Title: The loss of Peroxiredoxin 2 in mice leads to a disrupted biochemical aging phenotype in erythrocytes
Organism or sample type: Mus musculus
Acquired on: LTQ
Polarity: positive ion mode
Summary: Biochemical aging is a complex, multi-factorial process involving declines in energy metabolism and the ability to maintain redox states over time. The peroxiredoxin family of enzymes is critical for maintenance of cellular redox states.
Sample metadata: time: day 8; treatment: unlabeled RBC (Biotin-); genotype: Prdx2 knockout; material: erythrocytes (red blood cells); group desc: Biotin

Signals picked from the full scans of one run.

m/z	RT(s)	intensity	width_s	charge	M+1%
498.4	257	1.5e4	2	1	28
388.2	257	1.3e4	8	-	-
450.1	257	9.3e3	6	-	-
488.3	257	8.0e3	3	-	-
375.3	257	7.9e3	5	-	-
664.2	257	7.6e3	3	-	-
118.2	258	2.0e4	35	-	-
336.2	258	1.3e4	6	-	-
376.1	258	9.0e3	3	-	-
194.1	258	3.4e4	7	-	-
508.3	259	3.1e4	3	1	35
416.2	259	8.0e3	3	-	-
513.2	259	1.9e4	2	-	-
422.1	259	1.3e4	4	-	-
386.3	259	1.0e4	6	-	-
426.1	260	1.5e4	3	-	-
423.1	260	1.1e4	3	1	36
427.1	260	8.9e3	3	-	-
454.2	260	8.6e3	3	-	-
523.0	260	3.0e4	2	-	-
812.9	260	1.0e4	7	-	-
347.1	260	9.9e3	4	-	-
320.2	260	9.2e3	10	-	-
527.7	260	1.8e4	2	1	20
812.1	260	1.1e4	6	-	-
439.2	260	7.9e3	6	-	-
117.2	261	1.5e4	17	-	-
390.4	261	1.1e4	6	-	-
349.2	261	8.3e3	15	-	-
537.8	261	4.1e4	1	-	-
362.0	261	1.9e4	3	1	39
532.2	261	1.1e4	2	1	51
542.3	261	7.4e3	3	-	-
393.3	262	7.7e3	14	-	-
448.1	262	2.5e4	6	1	47
553.0	262	2.3e4	2	1	20
385.3	262	1.1e4	15	-	-
369.3	262	1.0e4	13	-	-
341.2	262	8.0e3	2	-	-
534.1	262	7.5e3	3	-	-
557.1	263	1.7e4	3	-	-
353.3	263	7.4e3	4	-	-
557.5	263	9.5e3	2	-	-
567.1	264	3.8e4	1	-	-
273.1	264	2.5e4	7	-	-
664.2	264	1.2e4	2	1	55
410.3	264	1.2e4	14	-	-
604.0	264	8.8e3	3	-	-
360.4	264	8.2e3	4	-	-
270.1	264	2.0e4	5	-	-
571.8	264	1.9e4	3	-	-
126.2	264	1.1e4	23	-	-
619.2	264	1.1e4	2	1	26
382.1	265	6.4e4	2	1	31
581.8	265	2.9e4	2	-	-
618.2	265	1.7e4	2	-	-
582.4	265	1.1e4	2	-	-
454.0	265	1.1e4	3	-	-
340.2	265	1.1e4	5	-	-
586.5	265	8.4e3	2	-	-
232.0	265	3.9e4	7	-	-
338.1	265	3.7e4	4	-	-
281.1	265	2.9e4	3	-	-
407.4	266	1.5e4	5	-	-
347.2	266	1.3e4	2	-	-
346.0	266	8.9e3	9	-	-
231.0	266	5.7e4	2	-	-
596.5	266	3.6e4	3	-	-
598.0	266	1.1e4	2	-	-
361.1	266	8.8e3	7	-	-
483.2	266	8.6e3	3	-	-
368.3	266	7.8e3	13	-	-
366.3	266	7.6e3	8	-	-
590.3	266	7.5e3	2	-	-
336.2	267	1.0e4	4	-	-
465.2	267	9.2e3	2	-	-
464.0	267	8.5e3	4	-	-
611.2	267	2.2e4	3	1	49
465.1	267	1.6e4	2	1	46
165.0	267	4.3e4	97	-	-
431.3	267	2.7e4	2	1	32
456.1	267	9.7e3	4	-	-
503.5	268	8.4e3	2	-	-
485.1	268	7.9e3	6	-	-
207.0	268	4.1e4	10	-	-
625.6	268	1.6e4	4	-	-
318.1	269	1.2e4	7	-	-
220.1	269	6.1e4	4	-	-
192.0	269	3.9e4	3	-	-
470.1	269	3.3e4	4	-	-
329.2	269	2.7e4	6	-	-
475.3	269	1.2e4	4	1	47
635.8	269	7.7e3	3	-	-
534.3	269	7.7e3	7	-	-
449.9	269	7.7e3	4	-	-
225.1	270	2.3e4	7	-	-
407.1	270	1.2e4	3	-	-
496.0	270	9.1e3	3	-	-
405.0	270	1.5e4	2	-	-
409.1	270	1.4e4	2	-	-
408.4	270	9.9e3	9	-	-
358.3	270	9.3e3	5	-	-
404.1	271	2.1e4	2	-	-
507.0	271	1.5e4	1	-	-
403.2	271	1.3e4	4	-	-
504.0	271	2.4e4	2	1	29
471.2	271	9.8e3	3	-	-
663.9	271	8.9e3	4	-	-
498.5	271	8.0e3	2	-	-
517.9	271	1.6e4	3	-	-
296.1	271	1.5e4	16	-	-
399.2	272	3.2e4	2	1	28
270.1	272	3.0e4	4	-	-
684.8	272	1.8e4	2	-	-
519.3	272	1.3e4	2	1	46
214.1	272	4.1e4	3	-	-
236.1	272	3.5e4	3	-	-
241.1	272	3.0e4	4	-	-
528.9	272	2.4e4	1	1	46
384.2	272	1.8e4	5	-	-
377.1	272	1.1e4	4	-	-
341.4	272	8.6e3	4	-	-
532.6	272	7.3e3	3	-	-
454.1	273	1.2e4	18	-	-
412.0	273	1.0e4	7	-	-
540.0	273	2.9e4	3	-	-
311.1	273	1.4e4	16	-	-
455.1	273	8.2e3	2	-	-
616.2	273	7.3e3	4	-	-
115.2	274	1.9e4	20	-	-
550.9	274	2.0e4	3	-	-
551.5	274	1.8e4	2	1	58
293.2	274	1.5e4	16	-	-
305.1	274	1.3e4	8	-	-
434.0	274	9.3e3	4	-	-
113.2	274	8.6e3	7	-	-
435.4	274	7.6e3	8	-	-
366.3	274	7.6e3	3	-	-
210.1	274	6.7e4	2	-	-
269.0	274	5.2e4	2	-	-
267.2	274	3.4e4	2	-	-
546.8	274	1.3e4	4	-	-
743.2	274	1.1e4	2	-	-
319.4	274	8.9e3	3	-	-
408.5	274	8.2e3	3	-	-
233.2	275	4.9e4	3	-	-
561.9	275	2.3e4	2	-	-
332.3	275	9.5e3	2	-	-
434.4	275	9.5e3	8	-	-
149.0	275	6.7e4	86	-	-
568.7	275	1.4e4	2	-	-
468.0	275	9.0e3	2	-	-
461.5	275	8.6e3	5	-	-
467.1	275	8.3e3	2	-	-
573.0	276	3.4e4	3	1	41
387.4	276	3.3e4	2	-	-
328.2	276	1.9e4	11	-	-
371.2	276	1.7e4	4	-	-
374.2	276	1.7e4	2	-	-
411.9	276	1.5e4	4	-	-
576.4	276	1.3e4	2	-	-
375.2	276	1.2e4	5	-	-
466.2	276	1.2e4	2	-	-
457.2	276	1.1e4	2	-	-
456.1	276	9.4e3	3	-	-
381.2	276	9.3e3	7	-	-
558.3	276	9.0e3	2	-	-
536.2	276	4.9e4	2	1	37
583.9	276	4.8e4	2	1	40
373.2	276	3.8e4	2	-	-
372.2	276	2.8e4	2	-	-
465.2	276	2.0e4	2	-	-
575.7	276	1.8e4	3	-	-
567.0	276	1.5e4	2	1	57
276.1	276	1.3e4	12	-	-
578.1	276	1.2e4	3	1	57
884.6	276	1.0e4	2	-	-
464.1	276	1.0e4	2	-	-
494.3	276	7.8e3	5	-	-
570.2	276	7.3e3	4	-	-
312.1	276	1.9e4	3	-	-
306.1	276	1.3e4	13	-	-
596.2	277	1.9e4	3	-	-
339.2	277	1.8e4	3	-	-
340.3	277	1.6e4	3	-	-
586.4	277	1.1e4	2	-	-
480.0	277	8.0e3	5	-	-
598.8	277	7.7e3	3	-	-
336.2	277	6.1e4	2	-	-
315.2	277	5.7e4	2	-	-
337.2	277	4.2e4	2	-	-
270.2	277	3.3e4	3	-	-
313.1	277	2.9e4	6	-	-
271.1	277	2.0e4	12	-	-
595.3	277	1.4e4	3	-	-
346.2	277	1.3e4	7	-	-
415.3	277	1.2e4	2	-	-
602.6	277	1.1e4	2	-	-
320.0	277	1.1e4	4	-	-
443.8	277	1.1e4	4	-	-
358.6	277	1.0e4	3	-	-
362.1	277	9.8e3	4	-	-
603.9	277	8.9e3	3	-	-
400.2	277	8.2e3	3	-	-
268.2	278	7.1e4	2	-	-
606.1	278	4.7e4	2	1	39
269.2	278	3.9e4	3	-	-
418.2	278	3.7e4	3	-	-
345.1	278	1.8e4	2	-	-
341.2	278	1.3e4	2	-	-
398.2	278	1.1e4	3	-	-
424.1	278	1.1e4	2	-	-
453.5	278	1.1e4	2	-	-
423.1	278	8.0e3	4	-	-
330.0	278	4.4e4	6	-	-
261.1	278	2.9e4	4	-	-
441.3	278	1.8e4	3	-	-
266.1	278	1.7e4	3	-	-
445.2	278	1.2e4	3	-	-
612.1	278	8.3e3	3	-	-
628.0	279	4.9e4	2	-	-
352.1	279	1.6e4	5	-	-
404.1	279	1.5e4	6	-	-
405.2	279	1.3e4	3	-	-
368.1	279	1.1e4	5	-	-
611.0	279	9.1e3	3	-	-
632.5	279	7.8e3	2	-	-
618.1	279	1.2e4	3	-	-
630.3	279	1.2e4	2	-	-
623.8	279	8.8e3	2	-	-
371.4	279	8.4e3	4	-	-
458.9	279	8.3e3	3	-	-
432.3	279	7.5e3	5	-	-
622.3	279	7.4e3	2	-	-
639.1	279	3.4e4	2	1	42
259.1	279	1.5e4	31	-	-
634.7	279	1.3e4	3	-	-
566.0	279	1.1e4	2	-	-
357.3	279	1.0e4	6	-	-
511.7	279	9.4e3	3	-	-
651.6	279	7.9e3	4	-	-
650.0	280	4.1e4	2	-	-
523.9	280	2.0e4	3	-	-
524.9	280	1.1e4	3	-	-
635.9	280	1.1e4	2	-	-
351.2	280	9.6e3	5	-	-
642.4	280	7.6e3	3	-	-
434.0	280	7.4e3	3	-	-
661.3	280	4.7e4	5	1	51
241.1	280	4.3e4	2	-	-
656.6	280	9.9e3	3	1	50
370.4	280	7.5e3	2	-	-
672.0	281	4.5e4	1	-	-
245.1	281	4.3e4	3	-	-
239.1	281	4.3e4	21	-	-
282.0	281	3.9e4	2	-	-
240.0	281	3.4e4	4	-	-
661.0	281	3.1e4	3	-	-
532.5	281	2.0e4	3	-	-
534.2	281	1.7e4	2	1	41
648.2	281	1.5e4	4	-	-
667.6	281	1.5e4	3	-	-
474.2	281	9.0e3	8	-	-
436.1	281	8.2e3	5	-	-
545.0	281	8.1e3	3	-	-
541.3	281	5.4e4	2	1	34
242.1	281	2.7e4	3	-	-
286.1	281	2.6e4	9	-	-
668.0	281	2.0e4	2	-	-
425.5	281	1.4e4	4	-	-
263.1	281	1.4e4	8	-	-
378.3	281	1.0e4	4	-	-
435.1	281	9.9e3	8	-	-
546.6	281	8.9e3	3	-	-
652.3	281	8.4e3	3	-	-
670.3	281	8.3e3	3	-	-
550.2	282	5.9e4	2	1	44
683.1	282	5.2e4	2	1	17
222.3	282	2.7e4	5	-	-
689.7	282	1.3e4	3	1	69
674.4	282	1.2e4	2	-	-
694.1	282	5.2e4	2	-	-
555.7	282	2.0e4	1	-	-
557.2	282	1.6e4	2	-	-
360.2	282	1.4e4	8	-	-
410.1	282	1.3e4	4	-	-
412.4	282	1.2e4	6	-	-
353.2	282	1.0e4	7	-	-
686.1	282	9.0e3	3	-	-
554.1	282	7.4e3	3	-	-
315.2	283	5.6e4	2	-	-
129.1	283	5.0e4	95	-	-
461.3	283	2.9e4	2	1	34
565.1	283	1.4e4	4	-	-
564.3	283	1.3e4	3	-	-
691.9	283	1.1e4	3	-	-
450.1	283	1.0e4	3	-	-
711.7	283	2.2e4	3	-	-
700.9	283	2.2e4	3	1	42
343.2	283	1.9e4	3	-	-
347.3	283	1.3e4	3	-	-
442.3	283	1.0e4	6	-	-
548.2	283	5.1e4	4	-	-
578.5	283	4.9e4	2	-	-
573.5	283	3.5e4	2	-	-
722.7	283	3.2e4	1	-	-
411.8	283	2.0e4	10	-	-
344.2	283	1.6e4	5	-	-
409.5	283	1.4e4	9	-	-
582.9	283	1.2e4	2	-	-
714.3	283	1.2e4	2	-	-
461.9	283	1.0e4	4	-	-
566.1	283	9.8e3	3	-	-
367.2	283	8.4e3	20	-	-
590.7	284	6.0e4	2	-	-
445.3	284	3.6e4	2	1	30
718.4	284	1.3e4	2	-	-
167.0	284	5.8e4	97	-	-
733.7	284	3.5e4	1	-	-
589.2	284	2.6e4	2	-	-
600.3	284	2.3e4	2	-	-
119.1	284	2.0e4	6	-	-
349.3	284	8.9e3	5	-	-
489.3	285	4.7e4	2	1	25
744.8	285	1.6e4	2	-	-
745.7	285	1.5e4	2	1	62
467.2	285	1.1e4	4	-	-
384.3	285	9.8e3	5	-	-
464.0	285	7.6e3	3	-	-
751.8	285	2.2e4	2	-	-
598.2	285	2.1e4	3	-	-
606.7	285	2.1e4	2	-	-
370.2	285	8.2e3	3	-	-
618.3	286	4.5e4	2	-	-
520.1	286	3.1e4	3	-	-
517.4	286	1.6e4	3	-	-
513.6	286	1.4e4	2	-	-
512.3	286	1.3e4	2	-	-
310.1	286	1.0e4	14	-	-
389.8	286	7.3e3	2	-	-
773.2	286	3.8e4	2	1	25
533.4	286	3.5e4	2	-	-
789.0	286	3.3e4	2	-	-
510.5	286	1.7e4	3	1	53
423.1	286	1.1e4	4	-	-
524.8	286	1.1e4	4	-	-
633.4	286	6.6e4	2	-	-
804.6	286	6.5e4	2	1	68
624.3	286	5.1e4	2	-	-
799.9	286	4.5e4	1	-	-
532.1	286	3.5e4	2	-	-
812.2	286	3.2e4	2	-	-
615.4	286	2.2e4	4	-	-
193.2	286	2.1e4	4	-	-
836.0	286	1.9e4	3	-	-
641.2	286	1.6e4	4	-	-
371.3	286	1.2e4	5	-	-
796.7	286	8.8e3	3	-	-
398.2	286	8.3e3	3	-	-
530.7	286	8.0e3	2	-	-
369.6	286	7.8e3	3	-	-
307.1	287	5.5e4	2	1	30
175.0	287	5.2e4	89	-	-
642.1	287	5.2e4	2	-	-
627.9	287	4.9e4	3	-	-
806.5	287	4.6e4	2	-	-
534.4	287	3.1e4	3	-	-
189.1	287	2.6e4	16	-	-
815.7	287	2.4e4	3	-	-
336.7	287	2.0e4	2	-	-
802.3	287	1.7e4	2	-	-
431.1	287	1.2e4	3	-	-
654.4	287	5.5e4	1	-	-
651.0	287	4.7e4	2	-	-
177.0	287	4.1e4	91	-	-
813.8	287	4.0e4	2	-	-
810.9	287	3.7e4	2	-	-
539.5	287	3.5e4	2	-	-
260.1	287	2.8e4	4	-	-
541.0	287	1.9e4	2	-	-
337.3	287	1.1e4	3	-	-
361.3	287	9.0e3	5	-	-
275.1	287	8.0e3	3	-	-
358.2	287	7.5e3	7	-	-
554.1	288	6.2e4	2	-	-
664.2	288	5.2e4	2	-	-
667.4	288	4.0e4	2	-	-
828.8	288	3.7e4	2	-	-
828.1	288	2.9e4	2	-	-
818.0	288	2.6e4	2	1	49
238.1	288	1.8e4	7	-	-
356.2	288	1.2e4	6	-	-
412.4	288	1.2e4	5	-	-
677.0	288	5.8e4	2	-	-
677.8	288	5.3e4	3	-	-
560.2	288	4.7e4	2	-	-
833.0	288	4.3e4	2	-	-
843.9	288	3.7e4	2	1	39
411.2	288	2.5e4	5	-	-
414.3	288	1.1e4	4	-	-
